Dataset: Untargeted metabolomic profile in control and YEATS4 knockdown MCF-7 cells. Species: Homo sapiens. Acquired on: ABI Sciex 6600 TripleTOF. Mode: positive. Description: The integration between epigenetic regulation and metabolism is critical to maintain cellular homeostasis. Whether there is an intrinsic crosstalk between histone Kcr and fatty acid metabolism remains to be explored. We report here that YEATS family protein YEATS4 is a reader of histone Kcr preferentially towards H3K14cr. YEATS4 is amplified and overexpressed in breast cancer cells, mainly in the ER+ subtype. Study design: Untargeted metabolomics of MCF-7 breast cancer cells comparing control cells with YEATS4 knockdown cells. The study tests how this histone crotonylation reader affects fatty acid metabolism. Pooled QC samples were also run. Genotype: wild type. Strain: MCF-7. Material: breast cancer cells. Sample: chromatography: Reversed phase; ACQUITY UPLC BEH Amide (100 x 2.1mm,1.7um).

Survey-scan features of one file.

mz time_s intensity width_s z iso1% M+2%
151.053 349 8.1e4 5 - - -
527.165 349 7.1e4 4 1 12 2
359.106 349 4.2e4 5 1 11 -
695.223 349 3.8e4 4 1 20 4
863.282 349 2.3e4 4 1 27 -
130.055 350 1.8e6 4 1 5 -
147.082 350 8.5e5 4 1 5 -
84.047 350 4.8e5 4 1 3 -
152.037 350 5.6e4 5 1 5 -
101.074 350 2.3e4 4 - - -
331.105 350 1.7e4 3 - - -
110.111 352 3.7e4 3 1 5 -
93.084 352 2.1e4 3 1 5 -
106.053 353 2.1e4 4 1 5 -
745.454 353 5.2e5 3 1 36 7
767.435 353 2.5e4 3 1 36 10
241.164 354 1.6e5 4 1 11 -
146.123 355 1.7e6 3 - - -
87.046 355 2.1e4 3 - - -
385.144 359 2.5e4 5 1 17 5
156.083 361 3.6e5 5 1 5 -
110.075 361 2.5e5 5 1 4 -
178.064 361 2.3e4 4 1 8 -
349.132 362 7.7e4 3 1 14 5
448.162 362 4.0e4 3 - - -
118.090 362 1.7e4 3 1 7 -
160.139 363 5.3e5 3 1 7 -
705.277 363 2.2e4 3 - - -
258.121 364 1.4e7 4 1 6 1
515.235 364 9.4e5 3 1 15 3
794.333 364 5.2e5 4 1 25 6
104.110 364 2.3e5 5 1 6 -
1051.446 364 1.3e5 3 1 37 9
772.351 364 8.0e4 3 1 30 9
810.307 364 5.1e4 3 1 29 20
665.772 364 3.2e4 3 1 24 -
257.334 364 2.5e4 4 - - -
662.768 364 1.9e4 3 - - -
523.221 364 1.7e4 4 1 24 -
277.096 365 1.6e4 4 - - -
405.653 365 1.5e4 3 - - -
537.218 365 6.7e5 5 1 18 4
553.191 365 9.4e4 5 1 27 12
284.118 365 4.1e4 6 1 11 3
262.113 365 2.2e4 4 - - -
280.103 366 4.8e5 8 1 9 2
362.098 367 7.1e4 7 1 18 8
361.101 367 2.0e4 7 - - -
734.300 367 1.5e4 3 - - -
296.077 367 1.9e5 8 1 7 7
176.109 367 5.0e4 4 - - -
226.092 367 2.2e4 4 1 16 -
477.190 367 2.0e4 3 - - -
113.073 367 1.9e4 4 - - -
159.082 368 1.0e5 5 - - -
198.091 368 4.0e4 3 - - -
448.160 368 1.5e4 4 1 30 -
349.131 369 2.4e4 16 - - -
147.081 369 9.7e4 12 - - -
134.049 370 3.6e4 3 - - -
158.050 370 2.2e4 3 - - -
216.072 371 4.4e5 3 1 5 1
431.137 371 1.3e5 3 1 12 3
238.055 371 1.3e5 3 - - -
198.060 371 7.2e4 3 1 7 -
453.120 371 2.7e4 3 - - -
195.010 371 2.0e4 3 - - -
254.028 371 1.8e4 4 - - -
375.213 372 2.4e4 4 1 19 -
156.082 372 2.6e5 7 1 6 -
110.075 372 1.9e5 7 1 5 -
148.066 374 9.7e5 4 1 4 1
130.055 374 8.4e5 5 1 4 1
84.047 374 4.7e5 5 1 3 -
102.058 374 1.1e5 4 1 4 -
786.197 374 1.8e4 3 1 32 8
333.074 374 1.6e4 4 1 12 -
290.146 375 2.7e4 3 - - -
721.394 375 2.0e4 4 1 35 10
198.092 375 1.7e4 3 - - -
170.098 376 2.4e4 36 - - -
262.139 376 1.7e4 3 - - -
330.087 377 2.0e5 7 - - -
308.105 378 4.6e6 5 1 10 4
179.055 378 3.0e5 5 1 8 6
233.067 378 6.9e4 5 1 9 7
615.199 378 3.4e4 3 1 32 20
666.161 378 2.0e4 3 1 36 14
291.076 378 1.5e4 4 - - -
653.149 378 1.5e4 4 1 26 16
134.049 378 4.4e4 4 1 6 -
162.027 378 3.6e4 4 - - -
331.090 379 2.5e4 6 - - -
405.226 379 2.1e4 3 1 24 -
417.228 379 1.7e4 2 - - -
343.137 380 1.7e4 4 1 15 -
325.125 380 1.5e4 4 - - -
346.060 381 5.3e4 9 - - -
365.120 381 5.2e4 3 1 15 -
259.124 382 1.8e4 9 - - -
